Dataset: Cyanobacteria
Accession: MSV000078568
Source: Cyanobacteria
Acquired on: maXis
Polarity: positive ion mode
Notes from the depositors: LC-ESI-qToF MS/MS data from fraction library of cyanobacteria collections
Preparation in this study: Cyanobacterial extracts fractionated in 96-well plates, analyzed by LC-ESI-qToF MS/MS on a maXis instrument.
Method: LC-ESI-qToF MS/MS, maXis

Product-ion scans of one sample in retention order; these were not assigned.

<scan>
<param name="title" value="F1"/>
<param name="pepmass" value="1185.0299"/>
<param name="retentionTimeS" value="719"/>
<m_z>158.9676 226.9520 360.7638 362.9293 416.0050 430.9098 430.9409 433.3688 454.7504 493.3054 520.5760 521.5861 522.5955 523.6031 524.5973 525.6044 575.8036 634.2259 641.8752 685.4366 697.4395 707.5330 750.7754 838.8509 945.9876 1029.3973 1145.4966 1185.0298</m_z>
<I>45 283 51 99 51 44 44 44 71 57 46 42 999 288 62 54 58 44 44 87 51 42 45 86 46 49 47 100</I>
</scan>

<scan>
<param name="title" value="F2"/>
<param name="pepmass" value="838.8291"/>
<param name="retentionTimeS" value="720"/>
<m_z>156.9820 158.9649 173.0796 175.1240 176.1266 176.1475 177.1338 226.9529 229.1020 243.1306 279.0926 295.9393 362.9278 422.9490 430.9106 498.9010 533.5854 566.8866 567.0525 634.8754 642.4149 672.7040 685.4322 702.8601 704.2294 770.8467 835.0695 838.8400</m_z>
<I>79 93 212 154 90 137 98 999 75 75 84 73 382 73 348 276 73 630 72 329 75 87 84 407 98 167 73 98</I>
</scan>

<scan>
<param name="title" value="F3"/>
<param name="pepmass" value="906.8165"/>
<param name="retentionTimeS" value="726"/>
<m_z>158.9661 226.9528 362.9270 430.9174 460.2271 492.2559 493.2521 498.8976 505.2321 519.2363 520.2466 521.2474 522.6033 536.2918 541.8585 547.2602 548.2727 549.2825 566.8956 606.2816 607.2701 634.8737 635.2794 770.8535 838.8369 903.5624 903.6631 904.5670</m_z>
<I>245 999 375 416 237 187 175 183 161 154 431 171 115 155 120 138 120 169 179 251 136 253 288 527 144 412 136 622</I>
</scan>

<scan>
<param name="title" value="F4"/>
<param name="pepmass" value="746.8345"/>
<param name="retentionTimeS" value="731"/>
<m_z>158.9639 194.1162 200.9514 217.1406 226.9512 234.1801 235.1311 242.9257 243.1646 360.2726 362.9302 419.3107 430.9105 443.2617 467.5596 516.8826 566.8887 583.8956 585.3822 607.4758 641.9405 677.3975 693.3453 709.3761 710.3777 711.3803 744.5863 744.8323</m_z>
<I>106 93 121 91 201 82 82 102 84 113 86 84 117 86 82 86 86 95 95 91 84 82 108 999 172 144 95 261</I>
</scan>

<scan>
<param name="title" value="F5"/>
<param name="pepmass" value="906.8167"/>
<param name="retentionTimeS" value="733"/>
<m_z>158.9651 226.9527 294.9364 362.9299 362.9654 430.9157 432.9680 460.2190 461.2249 492.2585 493.2544 494.5223 498.9029 519.2346 520.2403 522.2565 548.2796 553.2372 566.8932 606.2822 634.8774 635.2784 637.2872 702.8625 703.3413 770.8499 903.5602 904.5696</m_z>
<I>141 999 179 612 124 210 115 148 155 124 153 126 349 197 473 133 139 122 307 453 634 166 225 491 126 183 866 168</I>
</scan>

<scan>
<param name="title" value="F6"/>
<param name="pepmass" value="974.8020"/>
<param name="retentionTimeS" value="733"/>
<m_z>90.9785 158.9630 226.9509 227.9553 294.9365 315.1211 354.8893 362.9272 430.9153 432.9265 448.2069 464.9055 466.5367 494.5632 559.6296 566.8862 702.8702 703.8695 769.8220 770.8615 838.5643 838.8315 843.0529 857.6041 906.8279 970.7090 971.7321 972.7495</m_z>
<I>129 230 999 158 223 113 108 474 397 122 108 108 284 160 108 165 388 246 126 275 110 185 110 140 142 171 250 160</I>
</scan>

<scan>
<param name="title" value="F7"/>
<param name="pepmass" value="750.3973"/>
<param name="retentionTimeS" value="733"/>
<m_z>158.9619 226.9549 251.0844 273.9416 329.2485 362.9273 388.2599 404.9446 430.9169 466.5344 485.3076 494.5643 557.2928 571.2442 685.4336 695.3492 708.2806 709.3832 710.3883 711.1589 711.3796 711.7002 712.3776 713.3824 746.8383 747.8552 748.6127 748.8513</m_z>
<I>117 122 89 100 87 134 109 90 228 141 87 145 89 96 115 258 85 999 484 106 661 89 224 217 155 277 98 126</I>
</scan>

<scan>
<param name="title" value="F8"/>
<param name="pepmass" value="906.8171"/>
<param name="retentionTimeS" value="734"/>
<m_z>158.9618 226.9523 227.9537 241.1754 294.9379 362.9276 385.2465 430.9142 460.2229 492.2536 498.9030 504.2471 519.2352 520.2486 521.2558 533.2424 549.2928 566.8873 634.8803 635.8927 702.8657 770.8555 772.8293 835.6365 838.8482 903.5668 904.5645 904.6138</m_z>
<I>209 999 131 88 119 510 102 335 95 121 184 90 166 117 109 88 136 160 180 92 229 282 99 117 158 216 306 160</I>
</scan>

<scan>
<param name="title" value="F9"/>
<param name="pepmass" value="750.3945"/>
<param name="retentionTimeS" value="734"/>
<m_z>216.9215 226.9514 237.1652 257.1268 311.0904 430.9093 443.3472 449.8941 459.2521 466.5294 481.3165 522.6044 577.7409 595.8821 615.5768 685.4507 687.4493 693.3482 694.3397 709.3816 709.4755 710.3860 711.3801 712.3820 746.8365 747.8476 748.4221 748.8522</m_z>
<I>54 164 52 51 57 80 53 54 57 51 60 54 68 53 52 65 54 74 66 999 65 593 456 115 217 189 55 67</I>
</scan>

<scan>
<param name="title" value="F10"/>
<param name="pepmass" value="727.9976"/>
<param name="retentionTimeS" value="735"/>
<m_z>158.9631 174.9495 207.9610 218.1629 226.9524 252.8693 320.8644 352.8949 362.9299 379.9043 431.7730 515.4064 555.7401 559.7012 657.3697 660.1426 673.8367 685.3046 685.4385 686.4405 687.4400 687.5514 688.3916 688.4461 697.7257 715.6506 723.6035 728.0081</m_z>
<I>17 16 17 17 80 16 16 16 25 31 19 16 23 19 17 17 22 16 999 453 128 36 21 34 20 18 16 71</I>
</scan>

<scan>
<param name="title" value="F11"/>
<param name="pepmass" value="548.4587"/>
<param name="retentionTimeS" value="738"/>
<m_z>83.0604 146.1180 158.9573 213.2468 243.1767 254.2876 256.2712 261.1034 263.1231 270.2428 271.2465 272.2390 276.9391 282.3090 282.9378 298.2719 299.2810 300.2813 303.8566 326.3066 327.3037 401.0012 423.7548 503.2488 545.3696 546.3676 546.5291 548.4628</m_z>
<I>53 91 42 58 59 49 47 41 54 323 144 55 52 42 54 350 91 72 40 486 131 43 42 52 98 88 42 999</I>
</scan>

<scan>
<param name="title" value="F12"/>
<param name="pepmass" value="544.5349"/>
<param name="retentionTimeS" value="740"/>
<m_z>135.0005 158.9652 184.8949 200.9534 204.9871 205.8626 226.9554 270.2419 270.9659 271.2444 296.0832 296.3195 298.2780 298.3265 299.2758 326.3052 326.3843 329.2554 333.2497 334.1983 427.3019 448.8554 479.1135 502.4998 502.5360 541.4553 542.3215 542.5068</m_z>
<I>136 165 195 143 136 129 217 999 198 129 147 129 679 176 169 738 136 173 162 154 151 180 129 151 206 140 129 158</I>
</scan>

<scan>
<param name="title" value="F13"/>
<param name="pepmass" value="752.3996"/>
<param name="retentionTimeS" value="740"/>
<m_z>90.9765 140.8372 158.9601 226.9487 310.7072 343.1323 362.9386 364.6595 365.2411 417.2603 430.9122 439.3167 468.3349 478.0862 656.6081 683.8296 685.4341 687.4285 694.3591 708.0841 709.3806 710.3834 710.4580 711.3770 712.3841 749.4631 749.5225 749.6165</m_z>
<I>74 68 70 126 82 74 87 82 110 74 120 68 68 71 68 76 145 137 76 82 999 378 71 543 223 71 91 123</I>
</scan>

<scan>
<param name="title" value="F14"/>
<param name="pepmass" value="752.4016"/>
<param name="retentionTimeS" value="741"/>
<m_z>158.9619 197.9133 226.9515 243.9413 259.0857 279.2192 330.7447 387.2136 430.9071 432.2849 465.3301 494.5616 496.5417 509.6756 552.3575 563.8783 654.3284 685.4374 686.4433 707.0735 708.6034 709.3785 710.3879 711.3775 712.3785 717.4707 736.2990 749.5347</m_z>
<I>142 68 111 74 68 68 80 71 140 69 80 114 69 97 76 91 69 205 125 89 71 999 789 729 174 79 80 114</I>
</scan>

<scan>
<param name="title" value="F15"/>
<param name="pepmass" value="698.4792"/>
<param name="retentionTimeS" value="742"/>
<m_z>158.9629 226.9532 244.9990 262.8366 294.9403 307.6950 311.3021 311.9431 356.9086 357.1492 358.1388 362.9266 378.7797 379.9423 395.3076 430.9152 498.8997 498.9921 504.3220 566.0159 566.8878 567.0485 596.7895 634.8763 669.4523 694.9415 696.6417 698.4896</m_z>
<I>158 999 70 89 119 71 76 89 73 109 70 296 70 89 71 422 188 88 97 78 190 70 73 200 71 76 141 216</I>
</scan>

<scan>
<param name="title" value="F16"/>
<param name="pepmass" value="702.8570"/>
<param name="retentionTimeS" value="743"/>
<m_z>158.8221 158.9639 226.9502 227.9549 230.9367 291.9039 294.9423 362.9286 430.9131 431.9142 432.9305 494.0040 498.8991 500.9001 547.0947 551.4921 565.9111 566.8885 577.3804 634.8724 635.4010 664.9905 698.9958 699.4900 700.3958 700.5765 700.7487 702.8643</m_z>
<I>50 294 999 50 54 50 69 146 976 119 69 58 180 60 50 61 53 178 55 90 78 57 51 91 50 61 62 62</I>
</scan>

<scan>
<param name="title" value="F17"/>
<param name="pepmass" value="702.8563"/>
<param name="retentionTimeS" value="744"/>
<m_z>104.9945 158.9651 161.1272 226.9056 226.9521 227.9534 228.9552 265.9679 294.9417 316.6586 348.8646 352.3629 362.9240 430.9137 431.9155 447.8857 494.5612 498.9013 547.8671 566.8849 599.4062 634.8720 639.4272 660.6615 671.8986 698.9874 699.4742 700.4845</m_z>
<I>66 353 71 71 999 81 90 79 102 83 64 69 517 964 68 64 90 305 73 212 68 72 93 64 71 68 114 64</I>
</scan>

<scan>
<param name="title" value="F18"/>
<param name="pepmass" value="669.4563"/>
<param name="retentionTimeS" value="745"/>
<m_z>158.9651 193.1250 197.9829 225.1049 226.9507 227.9558 228.9572 283.2737 294.9380 312.3010 337.2346 354.8997 362.9230 363.9355 364.9364 430.9155 464.8958 465.2119 498.8972 499.8983 566.8970 567.8874 627.5189 634.8789 635.3985 639.5027 665.4570 669.4653</m_z>
<I>139 88 82 80 999 112 86 114 84 153 84 88 275 82 88 334 88 86 167 98 130 92 86 86 92 84 104 159</I>
</scan>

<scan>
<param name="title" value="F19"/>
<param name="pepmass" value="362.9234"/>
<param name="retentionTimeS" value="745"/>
<m_z>149.0184 158.0206 158.9123 158.9648 182.8899 223.1004 226.9520 227.8897 228.9587 261.9981 322.9279 361.1890 361.2367 361.3647</m_z>
<I>67 71 65 874 55 70 999 60 76 81 59 47 57 79</I>
</scan>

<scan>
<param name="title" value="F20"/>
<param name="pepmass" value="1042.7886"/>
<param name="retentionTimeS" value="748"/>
<m_z>107.9656 158.9676 201.1568 226.9510 292.9524 294.9381 351.1101 362.9276 363.9218 430.9163 444.2478 447.9038 472.8156 491.8845 498.9043 522.5923 634.8783 702.8580 770.8527 835.6418 838.8299 843.6021 906.8305 938.7944 942.8040 974.8323 1004.3067 1012.7864</m_z>
<I>65 62 67 999 89 85 64 388 103 465 71 71 64 71 112 128 122 77 293 64 107 74 149 68 67 77 64 65</I>
</scan>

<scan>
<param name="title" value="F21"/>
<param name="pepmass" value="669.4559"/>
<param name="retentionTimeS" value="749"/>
<m_z>158.9680 216.9183 226.0110 226.9510 227.2240 242.9289 260.9532 284.2757 295.9475 311.2935 312.2949 330.2494 338.1971 362.9298 363.9308 412.2848 430.9158 432.9184 531.8550 532.8650 536.8683 566.8853 567.8892 590.6861 625.4091 634.8904 661.7633 667.4929</m_z>
<I>138 77 77 999 88 77 92 80 95 77 101 82 84 479 88 82 574 122 84 82 88 82 82 114 82 88 110 80</I>
</scan>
